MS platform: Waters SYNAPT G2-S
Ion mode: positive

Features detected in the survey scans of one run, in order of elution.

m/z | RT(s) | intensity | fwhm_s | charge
1025.556 | 317 | 7.7e3 | 4 | -
449.266 | 317 | 7.7e3 | 5 | -
532.261 | 317 | 7.3e3 | 4 | -
567.327 | 317 | 7.2e3 | 5 | -
337.159 | 317 | 6.0e3 | 4 | -
523.252 | 317 | 5.0e3 | 7 | -
690.144 | 317 | 3.6e3 | 5 | -
325.023 | 318 | 4.7e4 | 3 | -
153.021 | 318 | 4.4e4 | 4 | -
171.031 | 318 | 3.2e4 | 4 | -
257.044 | 318 | 3.0e4 | 4 | -
245.094 | 318 | 2.7e4 | 4 | -
282.098 | 318 | 2.5e4 | 3 | -
227.083 | 318 | 2.5e4 | 4 | -
277.093 | 318 | 2.1e4 | 4 | -
323.070 | 318 | 2.0e4 | 3 | -
189.041 | 318 | 2.0e4 | 4 | -
381.022 | 318 | 1.9e4 | 3 | -
303.046 | 318 | 1.8e4 | 6 | -
301.050 | 318 | 1.8e4 | 3 | -
175.005 | 318 | 1.7e4 | 4 | -
264.088 | 318 | 1.6e4 | 3 | -
193.015 | 318 | 1.3e4 | 3 | -
633.329 | 318 | 1.3e4 | 5 | 2
340.995 | 318 | 1.2e4 | 3 | -
157.015 | 318 | 1.2e4 | 3 | -
139.005 | 318 | 1.1e4 | 3 | -
301.103 | 318 | 1.1e4 | 3 | -
641.319 | 318 | 1.0e4 | 4 | 2
181.052 | 318 | 9.9e3 | 4 | -
217.102 | 318 | 9.6e3 | 23 | -
175.026 | 318 | 9.4e3 | 5 | -
630.321 | 318 | 8.9e3 | 5 | -
329.046 | 318 | 8.4e3 | 4 | -
211.025 | 318 | 7.6e3 | 3 | -
321.056 | 318 | 7.5e3 | 6 | -
319.060 | 318 | 6.7e3 | 3 | -
167.036 | 318 | 6.2e3 | 19 | -
365.100 | 318 | 3.6e3 | 15 | -
773.404 | 319 | 4.9e4 | 3 | 1
789.377 | 319 | 2.4e4 | 6 | -
398.196 | 319 | 1.7e4 | 3 | -
768.449 | 319 | 1.3e4 | 3 | -
455.219 | 319 | 9.4e3 | 4 | -
239.092 | 319 | 5.3e3 | 5 | -
133.085 | 319 | 5.3e3 | 24 | -
627.330 | 319 | 4.4e3 | 4 | -
655.342 | 320 | 1.8e4 | 4 | 2
663.329 | 320 | 1.0e4 | 5 | -
237.145 | 320 | 6.6e3 | 6 | -
674.342 | 320 | 5.9e3 | 16 | -
513.269 | 321 | 6.9e4 | 3 | -
1025.538 | 321 | 6.6e4 | 5 | -
251.159 | 321 | 2.6e4 | 4 | -
463.178 | 321 | 1.7e4 | 6 | -
441.197 | 321 | 1.7e4 | 3 | -
677.355 | 321 | 1.6e4 | 5 | 2
208.953 | 321 | 1.1e4 | 70 | -
576.286 | 321 | 8.1e3 | 7 | -
611.353 | 321 | 8.0e3 | 3 | -
128.950 | 321 | 5.2e3 | 119 | -
699.368 | 322 | 1.0e4 | 4 | -
743.395 | 322 | 6.0e3 | 6 | -
707.859 | 322 | 5.2e3 | 4 | -
291.118 | 322 | 4.0e3 | 12 | -
89.059 | 322 | 3.8e3 | 18 | -
535.282 | 323 | 6.3e4 | 4 | -
398.249 | 323 | 1.7e4 | 3 | -
225.077 | 323 | 1.1e4 | 6 | -
177.110 | 323 | 3.7e3 | 18 | -
415.188 | 323 | 3.5e3 | 12 | -
316.961 | 324 | 4.1e4 | 5 | -
382.095 | 324 | 3.0e4 | 4 | -
118.064 | 324 | 1.2e4 | 5 | -
293.133 | 324 | 1.1e4 | 7 | -
545.276 | 324 | 7.6e3 | 6 | -
104.008 | 324 | 7.0e3 | 118 | -
655.376 | 324 | 6.5e3 | 6 | -
443.219 | 324 | 6.0e3 | 12 | -
105.069 | 324 | 5.8e3 | 10 | -
441.204 | 324 | 5.4e3 | 6 | -
413.264 | 324 | 3.8e3 | 185 | -
247.084 | 324 | 3.6e3 | 5 | -
113.964 | 326 | 3.8e4 | 188 | -
568.790 | 326 | 3.7e4 | 4 | -
557.295 | 326 | 3.5e4 | 4 | 2
144.981 | 326 | 2.1e4 | 51 | -
715.381 | 326 | 1.1e4 | 4 | -
209.082 | 326 | 7.8e3 | 9 | -
121.965 | 326 | 7.2e3 | 71 | -
131.929 | 326 | 4.5e3 | 79 | -
579.308 | 327 | 4.3e4 | 3 | -
282.098 | 327 | 2.4e4 | 7 | -
394.203 | 327 | 2.2e4 | 5 | -
537.317 | 327 | 1.2e4 | 5 | -
103.955 | 327 | 9.4e3 | 64 | -
399.191 | 327 | 8.6e3 | 10 | -
294.098 | 327 | 6.7e3 | 8 | -
119.960 | 327 | 6.2e3 | 117 | -
97.991 | 327 | 3.6e3 | 34 | -
143.039 | 328 | 2.0e4 | 120 | -
342.260 | 328 | 1.3e4 | 4 | -
250.908 | 328 | 8.9e3 | 16 | -
589.304 | 328 | 8.6e3 | 6 | -
419.256 | 328 | 7.5e3 | 4 | -
413.209 | 328 | 5.5e3 | 6 | -
249.915 | 328 | 3.9e3 | 47 | -
215.057 | 328 | 3.8e3 | 5 | -
253.072 | 329 | 2.9e4 | 9 | -
231.906 | 329 | 1.2e4 | 77 | -
146.979 | 329 | 1.0e4 | 43 | -
160.986 | 329 | 9.9e3 | 77 | -
444.290 | 329 | 9.3e3 | 6 | -
179.036 | 329 | 6.5e3 | 5 | -
197.047 | 329 | 5.7e3 | 10 | -
235.061 | 329 | 5.3e3 | 9 | -
227.093 | 329 | 4.9e3 | 6 | -
218.937 | 329 | 4.3e3 | 6 | -
220.062 | 329 | 3.7e3 | 4 | -
626.340 | 330 | 4.8e4 | 4 | -
634.829 | 330 | 2.3e4 | 3 | -
400.105 | 330 | 2.1e4 | 4 | -
179.990 | 330 | 2.0e4 | 118 | -
509.257 | 330 | 1.4e4 | 6 | -
143.996 | 330 | 8.4e3 | 79 | -
207.984 | 330 | 8.1e3 | 79 | -
233.068 | 330 | 6.8e3 | 4 | -
238.073 | 330 | 6.2e3 | 7 | -
360.973 | 330 | 5.6e3 | 14 | -
105.953 | 330 | 5.1e3 | 39 | -
365.152 | 330 | 5.1e3 | 49 | -
315.174 | 330 | 4.6e3 | 4 | -
154.990 | 330 | 4.2e3 | 110 | -
102.013 | 331 | 2.5e4 | 168 | -
125.986 | 331 | 2.3e4 | 79 | -
656.341 | 331 | 1.8e4 | 4 | -
581.343 | 331 | 1.1e4 | 4 | -
415.159 | 331 | 8.5e3 | 3 | -
358.976 | 331 | 7.9e3 | 15 | -
98.975 | 331 | 5.9e3 | 12 | -
139.987 | 331 | 4.5e3 | 87 | -
237.010 | 331 | 4.5e3 | 115 | -
291.153 | 331 | 4.3e3 | 5 | -
84.959 | 332 | 4.7e4 | 81 | -
101.949 | 332 | 2.6e4 | 80 | -
145.035 | 332 | 1.3e4 | 108 | -
270.915 | 332 | 1.1e4 | 80 | -
295.118 | 332 | 1.1e4 | 6 | -
181.985 | 332 | 1.0e4 | 118 | -
210.949 | 332 | 7.3e3 | 80 | -
425.173 | 332 | 6.3e3 | 11 | -
130.007 | 332 | 5.4e3 | 78 | -
194.934 | 332 | 3.6e3 | 13 | -
190.943 | 333 | 3.0e4 | 81 | -
142.975 | 333 | 1.8e4 | 52 | -
328.886 | 333 | 4.2e3 | 79 | -
1165.939 | 336 | 7.6e4 | 6 | 2
1166.631 | 336 | 6.6e4 | 12 | -
1097.359 | 336 | 6.6e4 | 11 | -
1098.122 | 336 | 6.4e4 | 12 | 1
981.949 | 336 | 6.2e4 | 5 | 1
889.053 | 336 | 5.7e4 | 8 | -
982.688 | 336 | 5.4e4 | 5 | -
932.904 | 336 | 5.3e4 | 15 | 1
982.739 | 336 | 4.6e4 | 16 | -
888.576 | 336 | 4.5e4 | 17 | 3
1036.393 | 336 | 4.2e4 | 16 | -
1098.243 | 336 | 4.2e4 | 16 | -
933.657 | 336 | 4.2e4 | 9 | 2
1037.505 | 336 | 3.9e4 | 6 | 2
1168.752 | 336 | 3.7e4 | 14 | -
1042.169 | 336 | 3.6e4 | 13 | -
1037.947 | 336 | 3.6e4 | 14 | 2
932.857 | 336 | 3.6e4 | 9 | -
1166.824 | 336 | 3.3e4 | 11 | 2
1040.617 | 337 | 7.4e4 | 15 | -
982.638 | 337 | 7.1e4 | 9 | -
1036.447 | 337 | 6.8e4 | 13 | -
1168.876 | 337 | 6.0e4 | 11 | 1
985.902 | 337 | 5.8e4 | 13 | -
933.555 | 337 | 5.5e4 | 15 | -
1166.690 | 337 | 5.3e4 | 12 | -
891.623 | 337 | 5.2e4 | 13 | 3
1098.181 | 337 | 4.8e4 | 12 | -
986.005 | 337 | 4.6e4 | 15 | -
1165.876 | 337 | 4.5e4 | 13 | -
851.325 | 337 | 4.2e4 | 12 | -
888.527 | 337 | 4.2e4 | 7 | 3
1101.887 | 337 | 4.0e4 | 14 | 1
1100.063 | 337 | 3.9e4 | 15 | -
1166.755 | 337 | 3.9e4 | 15 | 2
851.461 | 337 | 3.8e4 | 12 | -
1037.338 | 337 | 3.8e4 | 15 | 3
1041.229 | 337 | 3.4e4 | 13 | -
1172.500 | 337 | 3.4e4 | 12 | -
1103.588 | 337 | 3.3e4 | 32 | -
1041.117 | 337 | 3.2e4 | 13 | 3
986.217 | 337 | 3.1e4 | 12 | -
982.846 | 337 | 3.0e4 | 13 | 1
1042.055 | 337 | 2.8e4 | 13 | 3
981.480 | 337 | 2.8e4 | 10 | -
1172.311 | 337 | 2.8e4 | 12 | -
984.106 | 337 | 2.7e4 | 17 | -
1104.062 | 337 | 2.6e4 | 31 | -
1106.236 | 337 | 2.4e4 | 11 | -
1038.168 | 337 | 2.3e4 | 8 | 3
1107.354 | 337 | 2.0e4 | 13 | -
1168.939 | 338 | 7.2e4 | 14 | 1
936.606 | 338 | 6.9e4 | 15 | -
891.673 | 338 | 6.5e4 | 13 | 3
936.056 | 338 | 6.3e4 | 13 | 2
1101.005 | 338 | 6.3e4 | 14 | 1
1101.771 | 338 | 5.6e4 | 14 | 1
985.954 | 338 | 5.5e4 | 11 | 1
936.005 | 338 | 5.5e4 | 14 | 1
1170.627 | 338 | 5.5e4 | 17 | -
936.707 | 338 | 4.9e4 | 12 | -
1169.693 | 338 | 4.9e4 | 13 | 1
1037.618 | 338 | 4.8e4 | 15 | -
891.528 | 338 | 3.9e4 | 13 | 3
850.506 | 338 | 3.9e4 | 12 | -
1168.814 | 338 | 3.8e4 | 17 | -
1103.708 | 338 | 3.7e4 | 29 | -
1098.300 | 338 | 3.7e4 | 5 | 1
1170.752 | 338 | 3.6e4 | 17 | 1
850.733 | 338 | 3.6e4 | 15 | 2
891.434 | 338 | 3.4e4 | 28 | 3
851.187 | 338 | 3.4e4 | 14 | -
1172.625 | 338 | 3.2e4 | 31 | -
982.795 | 338 | 3.2e4 | 15 | 1
1170.815 | 338 | 3.2e4 | 22 | -
1103.472 | 338 | 3.1e4 | 31 | -
986.270 | 338 | 3.1e4 | 14 | -
1042.559 | 338 | 3.0e4 | 13 | -
1168.628 | 338 | 3.0e4 | 9 | -
1042.446 | 338 | 2.9e4 | 13 | -
1038.227 | 338 | 2.9e4 | 9 | 3
1107.236 | 338 | 2.8e4 | 12 | -
934.806 | 338 | 2.7e4 | 12 | -
1172.252 | 338 | 2.7e4 | 12 | 2
890.385 | 338 | 2.5e4 | 12 | -
1038.396 | 338 | 2.5e4 | 8 | 3
1105.174 | 338 | 2.4e4 | 6 | -
1173.439 | 338 | 2.4e4 | 7 | -
987.690 | 338 | 2.3e4 | 4 | -
1106.121 | 338 | 2.2e4 | 7 | -
1100.946 | 339 | 7.3e4 | 16 | 1
1100.180 | 339 | 6.6e4 | 14 | -
1042.337 | 339 | 3.5e4 | 12 | -
851.416 | 339 | 3.3e4 | 11 | -
934.754 | 339 | 3.2e4 | 10 | 2
982.901 | 339 | 3.2e4 | 15 | -
1168.500 | 339 | 3.1e4 | 19 | -
1037.839 | 339 | 3.1e4 | 14 | 2
935.155 | 339 | 2.9e4 | 9 | -
935.204 | 339 | 2.9e4 | 8 | -
1172.373 | 339 | 2.9e4 | 17 | 2
933.956 | 339 | 2.8e4 | 13 | -
1044.779 | 339 | 2.6e4 | 6 | 1
983.430 | 339 | 2.4e4 | 10 | -
981.953 | 340 | 5.0e4 | 11 | -
851.370 | 340 | 3.8e4 | 13 | -
1172.686 | 340 | 3.6e4 | 15 | -
1040.949 | 340 | 3.2e4 | 17 | 3
1041.729 | 340 | 3.0e4 | 8 | 2
986.742 | 340 | 3.0e4 | 11 | -
1037.396 | 340 | 2.9e4 | 19 | 3
1102.059 | 340 | 2.8e4 | 9 | -
1042.671 | 340 | 2.5e4 | 8 | -
1107.123 | 340 | 2.5e4 | 11 | -
1104.764 | 340 | 2.4e4 | 16 | -
934.053 | 340 | 2.4e4 | 10 | -
1168.190 | 340 | 2.3e4 | 9 | -
1175.183 | 340 | 2.1e4 | 8 | -
1173.062 | 340 | 2.0e4 | 9 | -
1107.058 | 340 | 1.8e4 | 7 | -
1037.893 | 341 | 4.1e4 | 31 | -
1102.417 | 341 | 3.7e4 | 14 | -
1171.564 | 341 | 3.4e4 | 28 | -
936.757 | 341 | 3.2e4 | 13 | -
1172.440 | 341 | 3.1e4 | 14 | -
1171.000 | 341 | 2.8e4 | 8 | 2
1099.355 | 341 | 2.8e4 | 14 | -
984.266 | 341 | 2.7e4 | 8 | -
986.526 | 341 | 2.7e4 | 12 | -
983.690 | 341 | 2.7e4 | 4 | -
1172.814 | 341 | 2.6e4 | 6 | -
1102.238 | 341 | 2.6e4 | 13 | 1
1044.890 | 341 | 2.4e4 | 17 | 1
983.586 | 341 | 2.4e4 | 11 | -
1107.295 | 341 | 2.2e4 | 9 | -
1044.946 | 341 | 2.2e4 | 10 | -
1173.192 | 341 | 2.2e4 | 8 | -
1105.058 | 341 | 2.1e4 | 5 | -
935.955 | 342 | 6.7e4 | 13 | -
1102.126 | 342 | 3.5e4 | 15 | -
1041.555 | 342 | 3.4e4 | 12 | -
850.824 | 342 | 2.8e4 | 25 | -
1099.772 | 342 | 2.8e4 | 8 | -
1099.178 | 342 | 2.6e4 | 9 | -
1175.502 | 342 | 2.4e4 | 9 | -
1171.314 | 342 | 2.3e4 | 31 | -
1044.724 | 342 | 2.1e4 | 6 | -
983.108 | 343 | 3.9e4 | 17 | -
933.706 | 343 | 2.9e4 | 7 | 1
1042.503 | 343 | 2.7e4 | 11 | -
986.689 | 343 | 2.5e4 | 14 | 1
1175.376 | 343 | 2.5e4 | 10 | -
1167.623 | 343 | 2.1e4 | 8 | -
1106.294 | 344 | 2.7e4 | 24 | -
934.655 | 344 | 2.1e4 | 8 | -
984.424 | 346 | 4.2e4 | 13 | -
1038.057 | 346 | 2.4e4 | 5 | -
1038.663 | 346 | 2.2e4 | 15 | -
1172.942 | 346 | 1.8e4 | 7 | -
1171.374 | 347 | 2.8e4 | 8 | -
1168.688 | 347 | 2.6e4 | 9 | -
1103.062 | 347 | 2.2e4 | 19 | -
936.857 | 348 | 1.9e4 | 9 | -
1016.069 | 350 | 6.3e4 | 6 | 1
1013.649 | 350 | 5.1e4 | 6 | -
1016.331 | 350 | 5.1e4 | 5 | -
1016.808 | 350 | 4.3e4 | 6 | -
1013.595 | 350 | 4.2e4 | 5 | -
1135.370 | 350 | 4.2e4 | 7 | -
1072.794 | 350 | 4.0e4 | 4 | 2
1016.912 | 350 | 3.9e4 | 5 | -
1016.385 | 350 | 3.9e4 | 5 | -
1069.795 | 350 | 3.6e4 | 6 | -
1070.017 | 350 | 3.6e4 | 5 | -
1072.295 | 350 | 3.4e4 | 6 | 3
1132.605 | 350 | 3.2e4 | 7 | -
1015.910 | 350 | 3.2e4 | 6 | -
1013.805 | 350 | 3.2e4 | 5 | -
1016.753 | 350 | 3.1e4 | 5 | -
966.168 | 350 | 3.1e4 | 6 | -
963.061 | 350 | 2.9e4 | 4 | -
962.965 | 350 | 2.8e4 | 4 | -
1105.757 | 350 | 2.6e4 | 10 | -
1135.896 | 350 | 2.5e4 | 5 | -
1105.639 | 350 | 2.4e4 | 5 | -
1016.600 | 350 | 2.4e4 | 4 | -
1073.129 | 350 | 2.3e4 | 4 | 3
919.539 | 350 | 2.2e4 | 4 | -
1105.472 | 350 | 2.2e4 | 5 | -
1135.252 | 350 | 2.0e4 | 6 | -
1135.545 | 351 | 6.9e4 | 6 | 1
1072.572 | 351 | 6.5e4 | 7 | 1
1072.517 | 351 | 6.1e4 | 7 | 1
1016.173 | 351 | 6.1e4 | 5 | -
1072.462 | 351 | 6.1e4 | 7 | 1
1072.405 | 351 | 6.0e4 | 7 | 1
1016.122 | 351 | 5.9e4 | 6 | -
1016.226 | 351 | 5.7e4 | 7 | -
1135.484 | 351 | 5.5e4 | 8 | -
1135.605 | 351 | 5.4e4 | 6 | -
1016.279 | 351 | 5.2e4 | 5 | -
1016.015 | 351 | 5.1e4 | 7 | 1
1135.721 | 351 | 5.1e4 | 5 | 1
1135.665 | 351 | 4.9e4 | 6 | -
1069.963 | 351 | 4.8e4 | 4 | -
1015.963 | 351 | 4.7e4 | 5 | 1
1135.429 | 351 | 4.6e4 | 6 | 1
1069.905 | 351 | 4.4e4 | 5 | -
1132.726 | 351 | 4.4e4 | 7 | -
965.266 | 351 | 4.3e4 | 5 | -
965.366 | 351 | 4.3e4 | 5 | -
1072.740 | 351 | 4.3e4 | 6 | 2
1072.349 | 351 | 4.1e4 | 6 | 3
1013.701 | 351 | 4.1e4 | 5 | -
1132.901 | 351 | 4.1e4 | 5 | -
1135.780 | 351 | 4.0e4 | 5 | -
965.415 | 351 | 4.0e4 | 6 | -
1016.860 | 351 | 3.9e4 | 5 | -
1132.663 | 351 | 3.9e4 | 4 | -
1013.488 | 351 | 3.8e4 | 5 | -
1132.783 | 351 | 3.8e4 | 4 | -
965.517 | 351 | 3.8e4 | 5 | 2
965.214 | 351 | 3.7e4 | 5 | 1
1069.740 | 351 | 3.7e4 | 4 | -
965.467 | 351 | 3.7e4 | 6 | -
1013.437 | 351 | 3.5e4 | 4 | -
1132.842 | 351 | 3.2e4 | 7 | -
1016.489 | 351 | 2.9e4 | 4 | -
965.617 | 351 | 2.8e4 | 5 | -
1106.472 | 351 | 2.8e4 | 25 | -
1105.527 | 351 | 2.7e4 | 11 | -
1135.961 | 351 | 2.6e4 | 5 | -
1132.960 | 351 | 2.6e4 | 4 | -
1105.586 | 351 | 2.6e4 | 4 | -
1072.907 | 351 | 2.3e4 | 5 | 3
963.164 | 351 | 1.9e4 | 4 | -
1072.851 | 352 | 3.9e4 | 6 | 2
965.316 | 352 | 3.7e4 | 5 | 1
1135.842 | 352 | 3.2e4 | 7 | -
1136.255 | 352 | 2.8e4 | 4 | -
1073.631 | 352 | 2.0e4 | 4 | -
113.963 | 353 | 1.7e4 | 17 | -
214.915 | 354 | 1.7e4 | 12 | -
101.949 | 354 | 1.5e4 | 7 | -
